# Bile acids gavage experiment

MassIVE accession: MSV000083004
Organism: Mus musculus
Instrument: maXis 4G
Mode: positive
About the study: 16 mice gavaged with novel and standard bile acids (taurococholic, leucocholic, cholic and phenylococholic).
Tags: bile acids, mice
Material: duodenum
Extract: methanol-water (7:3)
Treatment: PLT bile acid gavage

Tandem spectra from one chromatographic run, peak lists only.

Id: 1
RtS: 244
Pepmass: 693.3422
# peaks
m=157.1354 i=12
m=185.1284 i=14
m=201.1266 i=15
m=215.1400 i=12
m=229.1552 i=20
m=244.1628 i=13
m=281.1136 i=20
m=300.1559 i=100
m=301.1581 i=25
m=344.1453 i=15
m=385.2445 i=35
m=394.1952 i=13
m=413.2411 i=56
m=414.2459 i=11
m=480.2769 i=12
m=528.2638 i=36
m=529.2700 i=11
m=693.3492 i=32

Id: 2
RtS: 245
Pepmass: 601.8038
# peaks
m=86.1019 i=28
m=147.1151 i=30
m=155.0833 i=38
m=173.0938 i=93
m=183.0763 i=52
m=201.0899 i=41
m=201.1232 i=52
m=229.1190 i=45
m=229.1550 i=41
m=231.0609 i=29
m=260.1958 i=56
m=298.1051 i=52
m=367.1236 i=31
m=413.1290 i=100
m=431.1377 i=30
m=498.2178 i=33
m=526.2111 i=44
m=560.3168 i=88

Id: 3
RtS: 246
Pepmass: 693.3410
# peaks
m=86.1005 i=22
m=120.0833 i=26
m=155.0878 i=26
m=157.1369 i=38
m=159.0901 i=30
m=185.1300 i=71
m=199.1821 i=31
m=201.1253 i=47
m=229.1204 i=49
m=235.1049 i=23
m=244.1649 i=30
m=254.1494 i=22
m=261.0941 i=19
m=263.1007 i=31
m=281.1130 i=22
m=300.1555 i=100
m=344.1471 i=21
m=385.2516 i=18

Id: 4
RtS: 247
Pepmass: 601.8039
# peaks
m=120.0840 i=48
m=129.1045 i=29
m=147.1143 i=31
m=155.0826 i=35
m=159.0951 i=32
m=173.0928 i=100
m=183.0772 i=44
m=201.0875 i=28
m=201.1268 i=39
m=229.1154 i=30
m=229.1559 i=86
m=242.1121 i=32
m=298.1023 i=43
m=367.1248 i=30
m=413.1281 i=74
m=446.2760 i=31
m=498.2137 i=32
m=560.3179 i=62

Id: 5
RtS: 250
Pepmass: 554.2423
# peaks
m=120.0839 i=2
m=136.0773 i=2
m=148.0054 i=4
m=159.0955 i=2
m=183.1488 i=2
m=187.1085 i=1
m=211.1459 i=3
m=226.1167 i=1
m=229.1544 i=2
m=500.2114 i=4
m=518.2239 i=12
m=519.2239 i=3
m=520.2211 i=1
m=536.2349 i=39
m=537.2383 i=12
m=538.2373 i=3
m=552.2267 i=2
m=554.2439 i=100

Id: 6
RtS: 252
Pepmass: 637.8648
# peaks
m=86.1022 i=20
m=199.1468 i=14
m=199.1839 i=55
m=201.0852 i=8
m=213.1577 i=10
m=215.1383 i=8
m=227.1752 i=100
m=228.1785 i=27
m=326.2078 i=9
m=326.2435 i=36
m=327.2465 i=10
m=362.2117 i=13
m=397.3174 i=14
m=425.3134 i=11
m=426.3132 i=15
m=554.2385 i=28
m=555.2511 i=10
m=590.2863 i=11

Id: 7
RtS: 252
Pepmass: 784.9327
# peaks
m=126.0244 i=5
m=355.2582 i=4
m=462.2654 i=24
m=463.2672 i=6
m=464.2695 i=2
m=480.2761 i=100
m=481.2774 i=31
m=482.2761 i=11
m=498.2873 i=16
m=499.2828 i=4
m=502.2694 i=4
m=516.2936 i=13
m=517.3002 i=6
m=518.3058 i=2
m=520.2665 i=5
m=538.2780 i=79
m=539.2831 i=25
m=540.2791 i=7

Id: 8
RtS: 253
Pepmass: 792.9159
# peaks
m=126.0260 i=3
m=337.2524 i=5
m=355.2630 i=7
m=462.2679 i=30
m=463.2680 i=12
m=464.2648 i=3
m=480.2765 i=100
m=481.2786 i=35
m=482.2801 i=12
m=498.2911 i=13
m=499.2874 i=5
m=502.2546 i=2
m=516.2958 i=7
m=520.2595 i=3
m=538.2792 i=58
m=539.2803 i=15
m=540.2791 i=3
m=554.2455 i=2

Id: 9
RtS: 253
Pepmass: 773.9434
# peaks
m=126.0251 i=5
m=337.2520 i=4
m=355.2625 i=2
m=462.2663 i=16
m=463.2677 i=6
m=480.2754 i=100
m=481.2813 i=29
m=482.2735 i=8
m=498.2861 i=13
m=499.2873 i=4
m=516.2982 i=9
m=517.2994 i=3

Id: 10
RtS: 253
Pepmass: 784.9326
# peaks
m=355.2628 i=4
m=462.2625 i=20
m=463.2750 i=5
m=480.2762 i=100
m=481.2779 i=30
m=482.2799 i=7
m=498.2874 i=17
m=499.2936 i=4
m=502.2764 i=2
m=516.2946 i=20
m=517.2992 i=6
m=520.2663 i=4
m=521.2700 i=3
m=533.3231 i=2
m=538.2806 i=81
m=539.2818 i=29
m=540.2836 i=6
m=541.2806 i=2

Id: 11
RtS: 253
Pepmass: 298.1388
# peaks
m=84.0428 i=7
m=105.0725 i=13
m=109.0990 i=9
m=123.0797 i=7
m=132.0847 i=7
m=135.1195 i=17
m=163.9701 i=44
m=181.9819 i=36
m=183.1157 i=15
m=183.9737 i=10
m=186.1360 i=8
m=197.1064 i=8
m=199.9895 i=100
m=201.9872 i=12
m=217.9981 i=30
m=219.9955 i=10
m=236.0140 i=8
m=239.1690 i=11

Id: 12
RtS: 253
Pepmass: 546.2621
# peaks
m=148.0056 i=46
m=203.1268 i=16
m=263.1371 i=100
m=264.1382 i=15
m=462.2653 i=31
m=463.2755 i=18
m=480.2804 i=27
m=484.2443 i=12
m=500.2154 i=15
m=501.2273 i=24
m=502.2616 i=24
m=510.2425 i=15
m=518.2223 i=43
m=519.2380 i=12
m=520.2630 i=18
m=534.1966 i=22
m=536.2340 i=52
m=538.2746 i=23

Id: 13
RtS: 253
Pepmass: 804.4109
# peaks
m=126.0248 i=5
m=337.2494 i=8
m=355.2659 i=7
m=462.2673 i=43
m=463.2690 i=6
m=464.2729 i=5
m=480.2760 i=100
m=481.2794 i=25
m=482.2800 i=10
m=483.2718 i=4
m=498.2892 i=12
m=499.2888 i=4
m=520.2731 i=13
m=538.2781 i=74
m=539.2787 i=16
m=540.2893 i=8
m=560.2539 i=7
m=576.2917 i=4

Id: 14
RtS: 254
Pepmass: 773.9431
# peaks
m=126.0253 i=5
m=337.2499 i=2
m=355.2610 i=3
m=462.2648 i=20
m=463.2693 i=6
m=464.2711 i=2
m=480.2760 i=100
m=481.2783 i=33
m=482.2780 i=10
m=483.2740 i=2
m=498.2871 i=20
m=499.2859 i=5
m=516.2947 i=9
m=517.2985 i=4

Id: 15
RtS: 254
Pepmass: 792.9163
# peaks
m=126.0259 i=4
m=337.2475 i=6
m=355.2603 i=4
m=462.2653 i=30
m=463.2669 i=7
m=480.2756 i=100
m=481.2765 i=27
m=482.2704 i=7
m=498.2845 i=14
m=499.2892 i=4
m=500.2751 i=3
m=502.2555 i=2
m=516.2938 i=4
m=517.3029 i=3
m=538.2769 i=45
m=539.2821 i=8
m=540.2869 i=3

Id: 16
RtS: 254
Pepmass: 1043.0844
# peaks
m=462.2692 i=12
m=463.2715 i=4
m=480.1955 i=5
m=480.2756 i=100
m=481.2797 i=46
m=482.2762 i=12
m=498.2844 i=29
m=499.2794 i=6
m=516.3000 i=44
m=517.2975 i=9
m=518.3011 i=4
m=538.2800 i=90
m=539.2794 i=17
m=540.2767 i=12
m=1031.5966 i=43
m=1032.5990 i=29
m=1033.5922 i=13
m=1034.5935 i=6

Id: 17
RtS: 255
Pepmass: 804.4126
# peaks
m=126.0225 i=8
m=337.2547 i=4
m=462.2661 i=24
m=463.2676 i=13
m=464.2603 i=4
m=480.2765 i=100
m=481.2841 i=33
m=482.2766 i=9
m=486.2859 i=5
m=498.2826 i=16
m=516.2905 i=5
m=520.2754 i=5
m=538.2806 i=44
m=539.2851 i=14
m=560.2618 i=5
m=597.3271 i=4
m=615.3430 i=4
m=616.3534 i=3

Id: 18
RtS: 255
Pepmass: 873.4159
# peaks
m=126.0262 i=19
m=147.1187 i=9
m=338.2565 i=9
m=355.2584 i=14
m=388.0995 i=14
m=403.1977 i=13
m=455.1706 i=11
m=462.2686 i=44
m=463.2612 i=22
m=473.1855 i=12
m=480.2728 i=100
m=481.2767 i=26
m=498.2815 i=11
m=501.1769 i=26
m=502.1864 i=16
m=538.2745 i=16
m=572.2210 i=41
m=643.2484 i=12

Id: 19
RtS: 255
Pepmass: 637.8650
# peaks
m=136.0774 i=9
m=171.1523 i=9
m=199.1458 i=14
m=199.1817 i=41
m=227.1761 i=100
m=228.1783 i=13
m=229.1552 i=10
m=263.1407 i=5
m=296.1593 i=9
m=312.2273 i=7
m=314.1707 i=19
m=326.2401 i=52
m=327.2444 i=10
m=397.3148 i=5
m=413.2345 i=10
m=425.3101 i=16
m=489.3038 i=5
m=588.3719 i=6

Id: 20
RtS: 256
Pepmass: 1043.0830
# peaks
m=462.2629 i=19
m=480.2771 i=100
m=481.2803 i=35
m=482.2741 i=9
m=498.2928 i=36
m=499.2976 i=11
m=500.2938 i=6
m=516.2971 i=34
m=517.3002 i=13
m=532.2856 i=5
m=538.2787 i=81
m=539.2818 i=30
m=540.2810 i=8
m=1013.5655 i=6
m=1031.5908 i=64
m=1032.5914 i=28
m=1033.6021 i=20
m=1034.6003 i=12

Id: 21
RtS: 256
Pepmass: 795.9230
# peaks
m=126.0248 i=15
m=337.2531 i=5
m=355.2644 i=5
m=462.2670 i=33
m=463.2704 i=14
m=480.2747 i=100
m=481.2800 i=35
m=482.2820 i=15
m=498.2868 i=22
m=499.2866 i=5
m=500.2187 i=4
m=502.2542 i=5
m=520.2672 i=6
m=521.2684 i=4
m=536.2588 i=4
m=538.2789 i=79
m=539.2849 i=27
m=540.2828 i=11

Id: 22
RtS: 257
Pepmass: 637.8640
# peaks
m=123.0592 i=14
m=136.0780 i=8
m=199.1408 i=15
m=199.1811 i=58
m=200.1826 i=9
m=227.1753 i=100
m=228.1823 i=18
m=229.1612 i=9
m=261.1227 i=7
m=281.2227 i=9
m=314.1731 i=17
m=326.2446 i=66
m=327.2474 i=8
m=425.3111 i=13
m=426.3106 i=6
m=475.2890 i=9
m=489.3081 i=8
m=588.3694 i=8

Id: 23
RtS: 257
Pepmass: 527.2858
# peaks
m=126.0230 i=64
m=127.0296 i=16
m=148.0065 i=100
m=161.1339 i=18
m=199.1491 i=20
m=319.2441 i=24
m=337.2543 i=41
m=338.2576 i=17
m=355.2613 i=29
m=462.2638 i=54
m=463.2635 i=24
m=480.2784 i=81
m=481.2828 i=21
m=484.2514 i=14
m=502.2547 i=53
m=520.2675 i=53
m=521.2679 i=17
m=522.2627 i=14

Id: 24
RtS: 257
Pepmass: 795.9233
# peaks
m=126.0245 i=12
m=337.2486 i=6
m=462.2616 i=27
m=463.2674 i=11
m=464.2702 i=4
m=480.2758 i=100
m=481.2802 i=27
m=482.2813 i=9
m=483.2670 i=3
m=498.2895 i=11
m=499.2955 i=4
m=502.2620 i=4
m=516.2981 i=3
m=520.2641 i=7
m=536.2645 i=5
m=538.2795 i=76
m=539.2825 i=18
m=540.2775 i=6

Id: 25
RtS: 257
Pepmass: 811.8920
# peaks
m=126.0247 i=10
m=128.0204 i=8
m=217.1190 i=10
m=462.2629 i=29
m=480.2730 i=57
m=481.2792 i=15
m=482.2836 i=11
m=498.2797 i=15
m=520.2687 i=18
m=536.2709 i=11
m=538.2820 i=100
m=539.2842 i=34
m=540.2855 i=12
m=554.2423 i=8
m=560.2640 i=8
m=573.2537 i=8
m=758.8661 i=9
m=811.8941 i=14

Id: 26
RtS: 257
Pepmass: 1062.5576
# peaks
m=462.2702 i=22
m=480.2744 i=100
m=481.2770 i=54
m=482.2682 i=12
m=498.2809 i=21
m=514.2778 i=10
m=516.2980 i=33
m=533.3303 i=12
m=536.2621 i=14
m=538.2771 i=85
m=539.2678 i=26
m=803.8992 i=11
m=1031.5947 i=34
m=1032.5891 i=18
m=1033.5846 i=11
m=1053.5793 i=26
m=1054.5631 i=19
m=1059.5621 i=9

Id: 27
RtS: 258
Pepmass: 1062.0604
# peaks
m=462.2636 i=9
m=463.2690 i=8
m=480.2722 i=100
m=481.2835 i=22
m=482.2887 i=8
m=498.2867 i=24
m=499.2968 i=12
m=514.2744 i=8
m=516.2936 i=29
m=517.3012 i=10
m=536.2601 i=11
m=538.2788 i=65
m=539.2751 i=26
m=540.2925 i=12
m=1031.5996 i=14
m=1032.5980 i=9
m=1033.6077 i=10
m=1053.5702 i=19

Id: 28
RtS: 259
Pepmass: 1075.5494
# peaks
m=462.2557 i=7
m=480.2776 i=44
m=481.2743 i=14
m=498.2836 i=15
m=499.2897 i=8
m=516.3044 i=10
m=538.2804 i=100
m=539.2719 i=14
m=540.2751 i=7
m=558.2537 i=8
m=560.2633 i=28
m=561.2674 i=12
m=1054.5692 i=11
m=1055.5558 i=9
m=1071.5522 i=21
m=1072.5374 i=14
m=1073.5599 i=13
m=1075.5476 i=37

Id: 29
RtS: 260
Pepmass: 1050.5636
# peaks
m=462.2688 i=6
m=478.2635 i=5
m=480.2780 i=44
m=481.2787 i=14
m=498.2887 i=16
m=499.2959 i=6
m=514.2812 i=8
m=516.2980 i=20
m=532.2908 i=8
m=533.3245 i=7
m=536.2627 i=29
m=537.2645 i=7
m=538.2785 i=100
m=539.2825 i=22
m=540.2842 i=6
m=1031.5913 i=15
m=1032.5930 i=9
m=1033.5787 i=5

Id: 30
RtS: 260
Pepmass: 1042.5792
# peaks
m=462.2641 i=15
m=480.2782 i=100
m=481.2725 i=22
m=482.2837 i=12
m=498.2841 i=28
m=499.2922 i=13
m=514.2878 i=21
m=516.2932 i=38
m=517.3035 i=13
m=523.2976 i=12
m=536.2696 i=28
m=538.2771 i=71
m=539.2745 i=12
m=541.2803 i=14
m=1029.5811 i=14
m=1031.5920 i=54
m=1032.5994 i=21
m=1033.6077 i=24

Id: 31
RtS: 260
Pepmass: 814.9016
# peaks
m=126.0246 i=10
m=287.1356 i=11
m=462.2664 i=23
m=463.2736 i=8
m=464.2716 i=10
m=480.2734 i=44
m=481.2829 i=14
m=498.2912 i=16
m=516.3033 i=9
m=520.2651 i=19
m=521.2662 i=9
m=536.2724 i=12
m=537.2724 i=11
m=538.2796 i=100
m=539.2854 i=30
m=560.2590 i=12
m=811.8900 i=10
m=812.3910 i=8

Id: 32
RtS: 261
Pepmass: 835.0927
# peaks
m=120.0835 i=12
m=185.0918 i=4
m=203.1038 i=100
m=204.1063 i=14
m=350.1724 i=16
m=462.2645 i=4
m=480.2783 i=8
m=481.2815 i=4
m=520.2787 i=5
m=538.2844 i=18
m=539.2723 i=5
m=540.2831 i=4
m=554.2531 i=5
m=555.2307 i=3
m=566.2439 i=5
m=572.2521 i=4
m=576.2918 i=5
m=606.3269 i=5

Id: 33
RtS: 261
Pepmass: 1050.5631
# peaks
m=462.2601 i=9
m=480.2740 i=41
m=481.2798 i=16
m=496.2695 i=10
m=498.2816 i=8
m=499.2881 i=6
m=514.2874 i=7
m=515.2801 i=7
m=516.3001 i=19
m=532.2977 i=6
m=533.3093 i=10
m=536.2642 i=50
m=537.2576 i=10
m=538.2802 i=100
m=539.2848 i=28
m=540.2896 i=7
m=1031.5958 i=10
m=1033.5897 i=6

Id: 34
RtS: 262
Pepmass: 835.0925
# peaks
m=185.0994 i=6
m=203.1028 i=100
m=204.1065 i=11
m=215.1372 i=8
m=350.1687 i=8
m=393.2290 i=5
m=462.2550 i=6
m=478.2578 i=6
m=480.2725 i=11
m=481.2685 i=9
m=498.2849 i=5
m=528.2458 i=6
m=538.2720 i=17
m=539.2885 i=7
m=554.2443 i=13
m=555.2496 i=6
m=572.2548 i=9
m=795.3885 i=5

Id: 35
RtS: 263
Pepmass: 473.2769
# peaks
m=86.1038 i=6
m=116.0760 i=7
m=130.0710 i=10
m=136.0780 i=8
m=147.1203 i=6
m=185.1643 i=9
m=187.1458 i=6
m=199.1803 i=14
m=215.1225 i=100
m=216.1236 i=7
m=227.1777 i=14
m=228.1796 i=6
m=231.1731 i=45
m=243.1138 i=38
m=244.1196 i=6
m=244.1689 i=9
m=245.1884 i=11
m=356.2105 i=7

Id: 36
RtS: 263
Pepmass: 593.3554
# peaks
m=86.1009 i=2
m=120.0818 i=3
m=187.1481 i=3
m=215.1370 i=4
m=263.1366 i=4
m=462.2683 i=4
m=538.2482 i=2
m=552.2286 i=19
m=553.2354 i=8
m=554.2452 i=100
m=555.2489 i=21
m=556.2303 i=3
m=570.2380 i=19
m=571.2527 i=5
m=572.2572 i=36
m=573.2582 i=8
m=574.2621 i=4
m=588.2420 i=2

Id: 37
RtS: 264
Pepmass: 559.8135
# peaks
m=86.1022 i=14
m=130.0513 i=27
m=147.0794 i=83
m=159.0950 i=15
m=199.1470 i=15
m=199.1821 i=80
m=227.1755 i=100
m=248.1237 i=85
m=256.1451 i=22
m=284.1384 i=39
m=326.2437 i=60
m=327.2465 i=19
m=385.1866 i=28
m=425.3141 i=23
m=513.2458 i=22
m=531.2534 i=62
m=532.2601 i=22
m=558.2430 i=56

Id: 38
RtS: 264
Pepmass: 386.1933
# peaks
m=86.1023 i=10
m=101.0605 i=7
m=107.0536 i=8
m=111.0454 i=7
m=120.0837 i=12
m=130.0690 i=100
m=132.0889 i=7
m=136.0786 i=12
m=159.0926 i=14
m=170.0593 i=9
m=199.1803 i=9
m=211.0765 i=6
m=305.1533 i=7
m=317.2047 i=10
m=328.1558 i=7
m=371.1753 i=6
m=376.1343 i=6
m=384.6896 i=21

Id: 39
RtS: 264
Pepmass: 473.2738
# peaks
m=85.0168 i=7
m=86.1015 i=14
m=102.0417 i=9
m=112.1208 i=7
m=144.0872 i=6
m=147.0780 i=3
m=167.1263 i=3
m=172.0802 i=12
m=187.1500 i=4
m=201.1062 i=7
m=215.1213 i=100
m=216.1218 i=10
m=217.1146 i=3
m=231.1677 i=7
m=232.1701 i=4
m=243.0942 i=3
m=243.1199 i=16
m=253.1965 i=3

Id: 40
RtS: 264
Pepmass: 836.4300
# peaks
m=203.1031 i=42
m=251.1059 i=15
m=263.1392 i=20
m=364.1898 i=10
m=480.2823 i=26
m=496.2694 i=10
m=510.3323 i=12
m=520.2537 i=12
m=536.2654 i=19
m=538.2786 i=27
m=539.2830 i=11
m=554.2439 i=18
m=557.2470 i=9
m=560.2623 i=10
m=578.7847 i=100
m=579.2924 i=43
m=579.7903 i=21
m=623.4028 i=15

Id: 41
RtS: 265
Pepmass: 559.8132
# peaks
m=86.1015 i=20
m=130.0524 i=40
m=147.0783 i=84
m=199.1797 i=77
m=227.1750 i=100
m=230.1129 i=18
m=231.1004 i=17
m=248.1245 i=88
m=256.1428 i=30
m=263.1361 i=23
m=284.1400 i=47
m=326.2404 i=57
m=385.1839 i=29
m=425.3085 i=24
m=513.2435 i=19
m=531.2523 i=56
m=532.2526 i=18
m=558.2458 i=74

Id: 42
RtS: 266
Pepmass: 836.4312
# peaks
m=203.1036 i=100
m=215.1376 i=10
m=217.1190 i=12
m=337.2523 i=11
m=350.1712 i=17
m=411.2618 i=11
m=423.2913 i=10
m=480.2780 i=19
m=496.2654 i=25
m=510.3320 i=16
m=536.2551 i=11
m=538.2815 i=19
m=554.2413 i=14
m=560.2523 i=12
m=578.7932 i=19
m=623.4091 i=43
m=624.4119 i=16
m=637.4268 i=11

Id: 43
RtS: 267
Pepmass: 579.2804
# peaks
m=129.1074 i=13
m=159.0934 i=13
m=183.1509 i=12
m=187.1084 i=18
m=201.1230 i=12
m=504.2249 i=11
m=520.2347 i=64
m=521.2376 i=16
m=536.2377 i=14
m=538.2484 i=100
m=539.2523 i=50
m=540.2467 i=14
m=552.2141 i=12
m=554.2427 i=18
m=556.2585 i=93
m=557.2604 i=23
m=558.2471 i=11
m=574.2667 i=13

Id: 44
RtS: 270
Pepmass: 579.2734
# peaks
m=120.0828 i=26
m=129.1066 i=18
m=147.0782 i=11
m=159.0927 i=10
m=215.1424 i=8
m=338.2502 i=10
m=520.2399 i=41
m=521.2525 i=19
m=536.2407 i=20
m=538.2541 i=91
m=539.2535 i=30
m=540.2438 i=15
m=554.2521 i=14
m=555.2429 i=9
m=556.2603 i=100
m=557.2714 i=24
m=558.2502 i=9
m=576.2405 i=9

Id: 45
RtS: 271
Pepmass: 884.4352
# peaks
m=102.0612 i=13
m=229.1154 i=10
m=260.1057 i=12
m=337.2549 i=20
m=462.2661 i=100
m=463.2707 i=38
m=480.2726 i=57
m=486.2589 i=10
m=498.2947 i=13
m=499.3043 i=12
m=516.3005 i=13
m=520.2711 i=13
m=536.2689 i=13
m=538.2847 i=48
m=539.2825 i=26
m=554.2394 i=25
m=560.2692 i=15
m=812.4285 i=23

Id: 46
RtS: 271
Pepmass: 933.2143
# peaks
m=126.0271 i=14
m=173.1309 i=16
m=201.1230 i=7
m=337.2531 i=20
m=462.2631 i=100
m=463.2728 i=21
m=464.2701 i=20
m=480.2769 i=47
m=481.2759 i=13
m=482.2749 i=7
m=498.2923 i=10
m=502.2682 i=8
m=516.2948 i=13
m=520.2639 i=8
m=538.2771 i=34
m=539.2747 i=17
m=554.2430 i=12
m=560.2687 i=11

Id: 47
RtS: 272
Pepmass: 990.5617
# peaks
m=284.1332 i=10
m=326.2371 i=19
m=337.2547 i=10
m=403.1983 i=100
m=404.1931 i=22
m=425.3092 i=18
m=462.2638 i=18
m=463.2704 i=19
m=475.2923 i=11
m=480.2637 i=10
m=489.3083 i=11
m=538.2703 i=14
m=560.3841 i=10
m=566.2612 i=30
m=567.2589 i=14
m=588.3739 i=35
m=589.3841 i=9
m=990.5669 i=20

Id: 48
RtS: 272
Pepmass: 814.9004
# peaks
m=337.2523 i=7
m=462.2682 i=37
m=463.2715 i=9
m=480.2755 i=15
m=481.2802 i=9
m=498.2851 i=19
m=499.2950 i=7
m=516.2964 i=11
m=517.2977 i=8
m=520.2737 i=7
m=536.2607 i=11
m=538.2791 i=100
m=539.2813 i=25
m=540.2713 i=7
m=554.2404 i=9
m=560.2607 i=6
m=644.0117 i=6
m=814.8928 i=7

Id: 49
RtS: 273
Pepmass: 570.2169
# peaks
m=126.0182 i=9
m=146.1161 i=10
m=175.0900 i=14
m=504.2414 i=10
m=514.1781 i=14
m=516.1871 i=100
m=517.1896 i=28
m=518.1815 i=13
m=534.1901 i=51
m=535.1923 i=26
m=536.2043 i=13
m=546.7362 i=9
m=550.1917 i=12
m=552.2092 i=38
m=553.2101 i=15
m=554.2428 i=38
m=568.2128 i=11
m=570.2104 i=21

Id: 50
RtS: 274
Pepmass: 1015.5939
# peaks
m=319.2454 i=3
m=337.2494 i=10
m=338.2498 i=6
m=462.2639 i=100
m=463.2696 i=24
m=464.2761 i=18
m=465.2694 i=5
m=480.2743 i=82
m=481.2844 i=27
m=482.2808 i=6
m=497.2715 i=3
m=498.2878 i=50
m=499.2890 i=17
m=500.2858 i=9
m=516.2944 i=29
m=517.3055 i=8
m=538.2750 i=5
m=1015.5958 i=5

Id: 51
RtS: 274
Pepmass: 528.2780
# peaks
m=148.0068 i=16
m=208.0627 i=7
m=319.2423 i=9
m=337.2521 i=32
m=395.2544 i=10
m=413.2662 i=24
m=462.2657 i=100
m=463.2694 i=37
m=464.2775 i=19
m=465.2823 i=7
m=474.7415 i=7
m=478.2537 i=8
m=480.2709 i=19
m=484.2427 i=16
m=485.2468 i=7
m=502.2578 i=25
m=520.2663 i=31
m=521.2697 i=16

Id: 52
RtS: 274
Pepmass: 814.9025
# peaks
m=462.2634 i=43
m=463.2689 i=16
m=480.2783 i=26
m=481.2769 i=8
m=498.2873 i=16
m=499.2820 i=10
m=516.2986 i=23
m=517.3007 i=7
m=520.2707 i=12
m=521.2776 i=7
m=538.2787 i=100
m=539.2817 i=35
m=540.2675 i=6
m=560.2625 i=5
m=793.9142 i=5
m=811.8893 i=8
m=812.4001 i=8
m=812.8939 i=5

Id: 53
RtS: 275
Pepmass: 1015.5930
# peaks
m=126.0276 i=3
m=319.2366 i=5
m=337.2543 i=13
m=338.2524 i=5
m=462.2661 i=100
m=463.2629 i=27
m=464.2795 i=11
m=480.2768 i=63
m=481.2796 i=22
m=482.2791 i=3
m=498.2877 i=66
m=499.2934 i=21
m=500.2897 i=4
m=516.2948 i=25
m=517.2975 i=10
m=518.2891 i=4
m=538.2723 i=5
m=1015.6030 i=9

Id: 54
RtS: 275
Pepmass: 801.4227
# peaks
m=337.2504 i=10
m=462.2660 i=100
m=463.2690 i=20
m=464.2750 i=10
m=480.2744 i=67
m=481.2756 i=15
m=482.2713 i=4
m=498.2871 i=56
m=499.2881 i=20
m=500.2924 i=8
m=516.2968 i=38
m=517.3073 i=7
m=518.2969 i=5
m=533.3278 i=9
m=538.2786 i=31
m=539.2854 i=15
m=554.2367 i=5
m=560.2618 i=6

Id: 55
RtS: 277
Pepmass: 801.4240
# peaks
m=319.2397 i=8
m=337.2527 i=10
m=462.2650 i=100
m=463.2650 i=30
m=464.2661 i=12
m=480.2747 i=74
m=481.2812 i=23
m=482.2685 i=5
m=498.2858 i=61
m=499.2894 i=20
m=516.2964 i=33
m=517.3041 i=8
m=520.2685 i=8
m=533.3254 i=11
m=538.2787 i=45
m=539.2745 i=8
m=554.2454 i=4
m=560.2530 i=7

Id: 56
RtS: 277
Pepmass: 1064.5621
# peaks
m=462.2648 i=74
m=480.2720 i=85
m=481.2879 i=25
m=498.2843 i=79
m=499.2889 i=26
m=500.2843 i=16
m=516.2978 i=100
m=517.3002 i=28
m=533.3218 i=46
m=538.2746 i=91
m=539.2826 i=18
m=1031.5896 i=48
m=1032.6036 i=34
m=1033.5936 i=18
m=1051.5320 i=39
m=1053.5776 i=50
m=1054.5881 i=28
m=1061.5334 i=17

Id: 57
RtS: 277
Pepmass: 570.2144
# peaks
m=136.0797 i=13
m=215.1369 i=8
m=263.1404 i=12
m=514.1961 i=10
m=516.1844 i=100
m=517.1910 i=36
m=518.1887 i=11
m=532.1978 i=7
m=534.1956 i=46
m=536.1959 i=12
m=536.2263 i=9
m=538.2504 i=11
m=552.2041 i=22
m=553.2145 i=7
m=554.2447 i=38
m=555.2460 i=9
m=567.4031 i=8
m=570.2114 i=39

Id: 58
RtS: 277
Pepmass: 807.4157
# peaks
m=337.2457 i=14
m=462.2660 i=100
m=463.2712 i=37
m=464.2781 i=14
m=480.2742 i=67
m=481.2782 i=26
m=482.2752 i=10
m=498.2873 i=43
m=499.2885 i=24
m=500.2859 i=13
m=516.2975 i=29
m=520.2700 i=11
m=538.2780 i=74
m=539.2816 i=35
m=540.2795 i=13
m=554.2457 i=14
m=560.2602 i=19
m=561.2589 i=13

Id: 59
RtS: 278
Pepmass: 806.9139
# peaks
m=337.2503 i=11
m=462.2659 i=100
m=463.2663 i=27
m=480.2770 i=71
m=481.2733 i=17
m=498.2849 i=45
m=499.2862 i=16
m=500.2897 i=9
m=516.2976 i=26
m=517.3060 i=9
m=520.2686 i=10
m=533.3293 i=7
m=538.2809 i=81
m=539.2820 i=23
m=540.2963 i=11
m=555.2490 i=8
m=560.2608 i=13
m=561.2730 i=7

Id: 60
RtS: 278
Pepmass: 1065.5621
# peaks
m=462.2692 i=57
m=463.2725 i=16
m=480.2759 i=71
m=481.2831 i=24
m=498.2840 i=97
m=499.2879 i=27
m=516.2972 i=100
m=517.2994 i=30
m=533.3222 i=36
m=538.2776 i=80
m=539.2805 i=36
m=1031.5927 i=43
m=1032.5869 i=24
m=1033.5046 i=14
m=1051.5177 i=47
m=1052.5352 i=28
m=1053.5746 i=42
m=1054.5819 i=17

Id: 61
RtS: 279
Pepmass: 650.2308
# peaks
m=554.2451 i=100
m=555.2461 i=25
m=556.2488 i=11
m=558.2484 i=2
m=570.2202 i=2
m=572.2589 i=10
m=573.2496 i=2

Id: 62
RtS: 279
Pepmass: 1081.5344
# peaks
m=462.2618 i=67
m=463.2775 i=29
m=480.2791 i=41
m=481.2860 i=26
m=498.2911 i=82
m=499.2850 i=22
m=516.2912 i=65
m=517.2931 i=17
m=533.3243 i=46
m=538.2755 i=100
m=539.2744 i=33
m=561.2511 i=14
m=1032.5990 i=17
m=1053.5530 i=18
m=1069.5491 i=36
m=1075.5708 i=17
m=1077.5527 i=19
m=1081.5314 i=17

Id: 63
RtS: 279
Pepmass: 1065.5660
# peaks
m=462.2632 i=98
m=480.2769 i=86
m=481.2859 i=26
m=498.2868 i=90
m=499.2874 i=22
m=516.2978 i=100
m=517.2972 i=32
m=533.3234 i=66
m=538.2773 i=79
m=539.2770 i=32
m=1031.5836 i=44
m=1032.5989 i=27
m=1033.5876 i=23
m=1051.5328 i=50
m=1052.5367 i=33
m=1053.5790 i=57
m=1054.5867 i=22
m=1055.5861 i=22

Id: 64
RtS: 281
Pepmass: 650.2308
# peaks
m=337.2468 i=2
m=462.2690 i=4
m=552.2009 i=2
m=554.2439 i=100
m=555.2468 i=30
m=556.2480 i=15
m=557.2522 i=5
m=558.2534 i=3
m=572.2571 i=8
m=573.2516 i=5
m=574.2503 i=2

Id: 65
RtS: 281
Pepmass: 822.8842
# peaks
m=462.2673 i=51
m=463.2679 i=21
m=480.2723 i=27
m=498.2993 i=9
m=500.2817 i=9
m=516.2943 i=16
m=520.2663 i=30
m=534.2014 i=10
m=538.2837 i=100
m=539.2845 i=32
m=552.2134 i=9
m=554.2474 i=37
m=555.2526 i=16
m=560.2563 i=69
m=561.2729 i=17
m=570.2102 i=9
m=616.2458 i=24
m=822.8770 i=24

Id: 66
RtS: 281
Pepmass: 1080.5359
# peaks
m=462.2682 i=43
m=463.2715 i=24
m=480.2744 i=71
m=498.2862 i=53
m=499.2864 i=16
m=516.2952 i=59
m=517.3033 i=22
m=533.3253 i=48
m=534.3245 i=21
m=538.2843 i=100
m=539.2834 i=20
m=1031.5902 i=26
m=1032.5967 i=15
m=1069.5369 i=15
m=1075.5471 i=16
m=1076.5507 i=25
m=1077.5532 i=27
m=1080.5208 i=24

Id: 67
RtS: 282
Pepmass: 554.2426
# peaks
m=148.0062 i=3
m=337.2484 i=1
m=395.2570 i=1
m=413.2653 i=1
m=484.2467 i=2
m=485.2512 i=1
m=500.2105 i=3
m=501.2130 i=1
m=502.2596 i=1
m=518.2224 i=4
m=519.2252 i=1
m=520.2717 i=1
m=536.2332 i=15
m=537.2407 i=5
m=538.2343 i=2
m=552.2244 i=1
m=554.2436 i=100

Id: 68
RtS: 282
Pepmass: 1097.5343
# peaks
m=337.2512 i=10
m=462.2686 i=100
m=480.2773 i=29
m=481.2746 i=20
m=498.2955 i=19
m=538.2803 i=44
m=539.2917 i=15
m=560.2575 i=46
m=561.2701 i=36
m=562.2556 i=11
m=1076.5596 i=12
m=1077.5459 i=12
m=1078.5374 i=11
m=1091.5474 i=11
m=1092.5157 i=13
m=1093.5087 i=21
m=1094.5156 i=20
m=1097.5358 i=84

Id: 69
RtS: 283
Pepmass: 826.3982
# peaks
m=315.1645 i=11
m=462.2672 i=35
m=463.2554 i=12
m=480.2768 i=20
m=498.2880 i=21
m=520.2706 i=30
m=533.3293 i=17
m=538.2736 i=83
m=539.2773 i=34
m=540.2703 i=15
m=554.2376 i=36
m=560.2604 i=100
m=561.2653 i=24
m=616.2563 i=22
m=822.9073 i=17
m=823.8831 i=17
m=824.3859 i=16
m=826.3934 i=20

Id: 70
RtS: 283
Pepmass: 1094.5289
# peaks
m=462.2675 i=37
m=480.2799 i=26
m=481.2900 i=14
m=498.2992 i=21
m=516.3024 i=18
m=533.3225 i=18
m=538.2783 i=40
m=540.2809 i=9
m=560.2560 i=16
m=1053.5795 i=8
m=1075.5536 i=45
m=1076.5569 i=31
m=1077.5676 i=20
m=1083.5336 i=12
m=1091.5214 i=100
m=1092.0175 i=17
m=1092.5271 i=71
m=1094.5277 i=32

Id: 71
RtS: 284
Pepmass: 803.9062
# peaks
m=337.2475 i=10
m=462.2696 i=89
m=463.2685 i=48
m=464.2640 i=10
m=480.2729 i=100
m=481.2787 i=16
m=482.2754 i=12
m=498.2870 i=59
m=499.2865 i=24
m=516.2969 i=42
m=517.2982 i=11
m=520.2690 i=12
m=533.3206 i=12
m=538.2780 i=91
m=539.2839 i=33
m=540.2745 i=11
m=554.2415 i=16
m=560.2615 i=24

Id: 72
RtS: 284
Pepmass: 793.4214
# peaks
m=316.1649 i=10
m=337.2523 i=11
m=462.2645 i=100
m=463.2664 i=29
m=480.2764 i=92
m=481.2777 i=32
m=498.2864 i=49
m=499.2904 i=25
m=516.3007 i=40
m=517.3174 i=13
m=520.2642 i=13
m=533.3254 i=14
m=534.3155 i=9
m=538.2791 i=81
m=539.2833 i=23
m=540.2703 i=10
m=554.2467 i=20
m=560.2642 i=14

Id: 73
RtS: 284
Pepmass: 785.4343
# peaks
m=462.2657 i=84
m=463.2664 i=35
m=464.2650 i=11
m=480.2751 i=68
m=481.2727 i=16
m=482.2894 i=10
m=498.2896 i=44
m=500.2937 i=9
m=516.2956 i=28
m=517.3184 i=9
m=518.2927 i=9
m=520.2699 i=18
m=538.2806 i=100
m=539.2844 i=38
m=540.2778 i=10
m=554.2501 i=15
m=555.2494 i=10
m=560.2518 i=9

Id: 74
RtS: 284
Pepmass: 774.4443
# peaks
m=215.1392 i=4
m=229.1551 i=5
m=337.2500 i=12
m=462.2648 i=100
m=463.2664 i=33
m=464.2706 i=5
m=480.2734 i=56
m=481.2770 i=19
m=482.2756 i=8
m=498.2874 i=61
m=499.2888 i=22
m=500.2882 i=6
m=516.2958 i=43
m=517.3010 i=13
m=520.2513 i=5
m=538.2755 i=17
m=554.2495 i=7
m=560.2842 i=5
